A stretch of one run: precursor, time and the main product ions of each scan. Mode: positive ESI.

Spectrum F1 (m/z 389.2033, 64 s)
'86.094': 16, '91.052': 7, '141.075': 7, '144.084': 11, '159.092': 9, '169.061': 8, '173.092': 13, '186.090': 9, '196.075': 7, '197.125': 7, '199.182': 8, '201.090': 9, '203.103': 17, '205.100': 7, '211.118': 7, '222.138': 7, '239.181': 7, '260.133': 14, '306.161': 9, '342.129': 7, '346.210': 8, '389.206': 100

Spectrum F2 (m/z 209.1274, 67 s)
'84.957': 4, '98.074': 4, '105.033': 6, '109.080': 6, '121.080': 6, '138.080': 5, '146.997': 5, '149.109': 4, '150.124': 5, '163.079': 7, '166.087': 4, '178.117': 4, '179.118': 4, '181.064': 4, '184.122': 5, '191.120': 4, '193.085': 4, '195.107': 4, '196.167': 4, '197.058': 4, '200.079': 6, '209.128': 100

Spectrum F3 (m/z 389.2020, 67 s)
'76.038': 12, '82.068': 12, '84.083': 20, '86.087': 11, '87.043': 12, '104.054': 12, '115.086': 12, '132.067': 14, '136.068': 12, '149.072': 15, '155.083': 20, '158.106': 15, '193.025': 12, '205.104': 15, '209.081': 13, '209.104': 12, '213.079': 12, '243.136': 18, '354.171': 15, '382.126': 14, '387.186': 19, '389.205': 100

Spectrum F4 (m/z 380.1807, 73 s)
'104.056': 16, '116.070': 18, '120.082': 100, '121.082': 24, '139.056': 14, '174.051': 13, '176.116': 13, '199.107': 14, '211.075': 14, '219.153': 48, '227.097': 13, '239.085': 18, '257.050': 13, '265.073': 11, '266.191': 19, '278.111': 16, '286.104': 11, '292.055': 11, '296.121': 15, '301.164': 13, '332.055': 15, '344.059': 12

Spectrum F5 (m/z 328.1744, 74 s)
'86.096': 38, '87.104': 19, '128.072': 25, '136.076': 30, '148.111': 50, '152.072': 25, '157.131': 37, '175.124': 31, '199.150': 21, '212.102': 56, '213.119': 27, '215.089': 23, '237.122': 31, '271.098': 20, '295.108': 23, '296.168': 20, '305.169': 46, '309.245': 22, '322.188': 22, '324.147': 23, '326.175': 57, '328.178': 100

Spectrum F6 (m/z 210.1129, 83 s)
'88.051': 4, '96.044': 8, '109.067': 7, '113.069': 4, '120.083': 4, '129.100': 7, '141.001': 4, '147.109': 4, '152.036': 4, '153.049': 5, '165.104': 5, '169.126': 5, '184.134': 4, '186.044': 5, '188.110': 4, '191.191': 4, '193.096': 4, '195.054': 4, '197.802': 4, '200.101': 5, '203.125': 4, '210.113': 100

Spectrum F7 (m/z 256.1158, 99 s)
'86.099': 21, '110.070': 16, '129.020': 12, '137.048': 19, '158.119': 10, '159.992': 19, '166.098': 13, '170.017': 16, '191.033': 15, '191.109': 19, '191.998': 11, '201.081': 11, '210.168': 10, '211.126': 11, '212.025': 10, '221.069': 10, '227.164': 16, '228.181': 9, '238.044': 20, '238.114': 9, '246.185': 11, '256.116': 100

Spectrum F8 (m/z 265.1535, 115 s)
'84.054': 9, '86.086': 12, '117.075': 13, '120.079': 64, '121.084': 7, '133.048': 7, '139.010': 11, '140.999': 5, '148.074': 6, '149.068': 11, '150.065': 9, '157.056': 14, '166.087': 100, '170.094': 7, '175.037': 10, '187.075': 8, '188.031': 7, '192.098': 14, '219.112': 8, '219.144': 7, '222.108': 7, '246.114': 10

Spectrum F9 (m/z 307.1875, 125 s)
'84.080': 4, '86.096': 71, '87.100': 10, '116.070': 3, '129.103': 3, '158.092': 4, '173.130': 8, '175.117': 13, '185.100': 7, '199.183': 10, '200.185': 3, '201.124': 3, '221.147': 3, '227.147': 3, '227.181': 3, '255.152': 3, '272.171': 100, '272.228': 2, '273.175': 9, '299.688': 3, '305.101': 3, '307.184': 3

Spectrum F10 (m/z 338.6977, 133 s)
'84.045': 19, '84.080': 28, '86.094': 100, '106.059': 17, '120.083': 33, '121.081': 14, '129.103': 54, '130.101': 26, '136.972': 16, '138.073': 14, '161.071': 17, '174.139': 15, '177.063': 14, '181.106': 15, '182.043': 26, '197.126': 15, '200.109': 15, '200.138': 14, '203.105': 14, '228.036': 15, '265.153': 15, '323.137': 16

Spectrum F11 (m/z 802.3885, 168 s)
'84.078': 29, '86.096': 70, '125.072': 56, '130.066': 28, '143.118': 50, '159.086': 45, '168.101': 55, '182.082': 26, '217.120': 88, '224.110': 26, '228.133': 34, '229.113': 47, '237.118': 32, '256.142': 61, '257.149': 29, '275.174': 36, '284.138': 40, '321.181': 46, '357.194': 28, '529.276': 100, '685.312': 29, '802.383': 67

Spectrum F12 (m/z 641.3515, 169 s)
'86.099': 31, '120.079': 23, '121.086': 22, '126.089': 15, '136.076': 27, '150.090': 46, '168.100': 27, '178.084': 27, '210.113': 37, '269.130': 17, '271.113': 18, '273.122': 17, '287.136': 44, '303.166': 39, '321.182': 100, '322.181': 18, '345.148': 17, '346.151': 22, '347.157': 39, '472.247': 34, '473.238': 21, '484.243': 22

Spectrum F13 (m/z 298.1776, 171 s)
'83.085': 64, '110.059': 13, '124.073': 14, '126.092': 100, '127.095': 22, '134.097': 13, '166.084': 14, '195.092': 21, '196.103': 13, '197.105': 29, '198.117': 26, '209.114': 16, '210.111': 13, '211.121': 49, '212.131': 40, '224.132': 13, '225.139': 37, '253.131': 14, '270.136': 23, '271.138': 17, '285.160': 59, '286.165': 13

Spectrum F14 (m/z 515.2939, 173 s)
'84.083': 11, '86.097': 100, '104.068': 11, '120.086': 19, '137.058': 19, '163.044': 13, '187.149': 39, '207.036': 11, '214.088': 13, '215.139': 12, '230.077': 12, '256.301': 12, '261.152': 13, '273.124': 13, '280.096': 12, '293.067': 15, '304.167': 12, '345.100': 12, '389.173': 12, '397.203': 13, '469.254': 14, '515.286': 31

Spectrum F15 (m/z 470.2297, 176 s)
'86.097': 7, '138.054': 5, '172.075': 5, '180.102': 7, '182.093': 4, '197.110': 6, '199.123': 4, '213.099': 11, '224.106': 5, '227.118': 8, '239.116': 4, '255.115': 7, '285.123': 11, '287.136': 12, '309.119': 4, '317.146': 5, '327.133': 6, '345.144': 100, '346.146': 10, '347.153': 6, '468.255': 8, '470.236': 9

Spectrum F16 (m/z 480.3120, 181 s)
'86.095': 7, '104.106': 43, '125.001': 8, '133.100': 4, '175.131': 3, '184.051': 4, '184.075': 40, '242.079': 4, '285.197': 7, '286.198': 4, '301.152': 3, '330.156': 5, '335.113': 4, '345.221': 10, '346.223': 4, '359.158': 11, '382.348': 100, '383.349': 22, '385.350': 3, '400.354': 7, '478.327': 5, '480.307': 12

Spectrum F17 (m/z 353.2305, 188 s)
'106.076': 12, '107.087': 10, '109.104': 10, '119.074': 13, '119.089': 10, '140.096': 14, '142.076': 10, '152.107': 11, '165.093': 14, '187.114': 13, '189.111': 14, '198.113': 12, '209.126': 10, '217.192': 13, '220.101': 10, '230.106': 12, '239.118': 14, '264.121': 10, '277.215': 10, '337.067': 12, '351.211': 14, '353.228': 100

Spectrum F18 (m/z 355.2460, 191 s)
'86.098': 11, '95.084': 8, '101.061': 10, '109.100': 7, '128.054': 11, '131.054': 7, '134.104': 7, '145.100': 7, '147.112': 8, '167.049': 8, '167.072': 7, '198.147': 8, '201.090': 8, '211.146': 9, '246.118': 8, '247.157': 8, '259.146': 14, '266.122': 9, '279.198': 10, '294.217': 7, '310.204': 8, '355.245': 100

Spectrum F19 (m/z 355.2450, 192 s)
'87.042': 8, '97.017': 9, '107.090': 11, '108.067': 8, '109.102': 11, '117.065': 10, '122.069': 8, '143.084': 7, '145.098': 7, '148.104': 7, '158.114': 6, '163.073': 8, '172.085': 7, '180.080': 10, '189.102': 7, '220.088': 7, '248.105': 7, '291.139': 10, '316.168': 9, '337.703': 11, '353.237': 15, '355.247': 100

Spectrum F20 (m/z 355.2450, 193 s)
'105.073': 7, '124.062': 7, '125.054': 8, '135.081': 9, '145.061': 7, '169.064': 8, '173.130': 7, '180.095': 8, '185.128': 7, '189.123': 6, '195.073': 7, '207.062': 7, '216.749': 8, '229.159': 8, '244.070': 6, '262.183': 7, '293.085': 8, '305.206': 6, '315.198': 8, '335.257': 7, '353.223': 17, '355.246': 100

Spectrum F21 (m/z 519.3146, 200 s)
'84.051': 7, '135.113': 13, '156.078': 7, '157.095': 9, '201.130': 8, '213.121': 7, '234.155': 7, '239.082': 7, '251.124': 9, '255.095': 7, '329.164': 9, '353.200': 15, '395.211': 9, '447.294': 70, '448.297': 36, '449.250': 8, '489.758': 9, '491.247': 9, '516.341': 8, '517.326': 14, '517.359': 7, '519.315': 100

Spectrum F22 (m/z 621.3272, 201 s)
'240.126': 3, '299.139': 17, '301.154': 8, '318.158': 5, '332.177': 5, '333.182': 13, '334.190': 4, '346.187': 12, '347.191': 6, '348.204': 4, '392.193': 3, '405.207': 4, '406.206': 6, '464.216': 27, '465.224': 18, '466.231': 4, '495.231': 5, '587.286': 12, '588.291': 5, '589.301': 100, '590.307': 29, '591.310': 6

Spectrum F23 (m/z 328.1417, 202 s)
'166.060': 10, '181.085': 17, '194.083': 40, '200.089': 12, '202.097': 23, '206.084': 9, '207.097': 18, '208.099': 64, '209.107': 22, '210.113': 11, '215.112': 10, '224.111': 9, '238.112': 64, '239.123': 26, '245.114': 12, '250.110': 8, '262.119': 10, '268.122': 37, '269.125': 16, '277.126': 8, '298.131': 100, '328.142': 44

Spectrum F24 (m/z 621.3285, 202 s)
'241.134': 7, '288.104': 8, '290.128': 9, '297.125': 8, '299.139': 31, '300.144': 10, '301.157': 22, '332.181': 15, '333.187': 18, '346.192': 51, '347.197': 13, '348.204': 12, '392.193': 11, '393.204': 10, '405.200': 13, '406.214': 12, '464.224': 45, '465.222': 23, '466.230': 12, '571.295': 9, '589.305': 100, '590.306': 41

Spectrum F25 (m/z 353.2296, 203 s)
'81.069': 4, '95.079': 3, '121.105': 5, '157.018': 3, '158.060': 4, '159.122': 6, '201.169': 3, '207.185': 4, '210.144': 4, '233.145': 5, '264.206': 3, '272.162': 5, '278.092': 4, '281.060': 3, '298.236': 3, '301.680': 6, '315.208': 3, '328.219': 4, '335.239': 4, '336.226': 7, '351.215': 11, '353.228': 100

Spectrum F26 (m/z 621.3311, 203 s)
'86.097': 9, '217.099': 9, '281.130': 11, '299.135': 24, '300.144': 11, '301.154': 24, '303.142': 10, '318.159': 11, '332.182': 15, '333.185': 15, '334.192': 9, '346.188': 32, '386.186': 10, '392.199': 10, '405.210': 12, '407.217': 12, '450.204': 12, '464.222': 26, '465.224': 16, '466.234': 12, '589.307': 100, '590.310': 29

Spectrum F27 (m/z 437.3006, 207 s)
'83.087': 13, '84.080': 31, '131.094': 12, '141.065': 17, '192.141': 13, '193.071': 17, '204.174': 55, '205.084': 13, '208.074': 13, '210.146': 18, '251.114': 22, '267.206': 66, '268.211': 35, '276.199': 71, '277.207': 14, '311.135': 46, '321.220': 22, '339.223': 48, '340.232': 23, '418.211': 14, '419.277': 13, '437.302': 100

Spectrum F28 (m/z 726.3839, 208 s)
'150.091': 12, '210.119': 10, '211.124': 6, '275.169': 7, '293.182': 6, '309.123': 6, '310.128': 11, '314.164': 9, '342.156': 8, '343.167': 22, '343.294': 7, '344.170': 14, '414.176': 7, '416.196': 21, '476.219': 9, '541.283': 18, '542.286': 11, '599.284': 26, '600.296': 7, '601.300': 6, '724.386': 7, '726.385': 100

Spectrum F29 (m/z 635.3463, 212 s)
'170.092': 7, '197.106': 7, '221.115': 7, '286.138': 7, '299.138': 35, '301.149': 20, '317.185': 8, '333.190': 16, '346.193': 36, '347.194': 8, '348.203': 17, '387.205': 7, '392.185': 7, '406.212': 7, '450.202': 12, '464.215': 30, '465.224': 19, '466.227': 7, '589.302': 100, '590.310': 37, '591.305': 11, '592.311': 9

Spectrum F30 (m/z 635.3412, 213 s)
'197.107': 12, '229.136': 7, '299.138': 29, '300.140': 9, '301.154': 13, '302.131': 9, '302.166': 8, '332.172': 14, '333.183': 25, '346.190': 38, '348.208': 23, '392.198': 8, '405.204': 8, '406.212': 15, '428.219': 7, '447.205': 8, '464.219': 35, '465.223': 18, '466.236': 8, '589.305': 100, '590.305': 23, '591.306': 12

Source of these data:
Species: Homo sapiens
MS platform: maXis
Sample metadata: material: feces; clinical group: healthy; method: reverse phase C18, ESI positive, maXis II; extract: methanol-water (1:1)
Title: twin study
Tags: fecal, NAFLD, twins
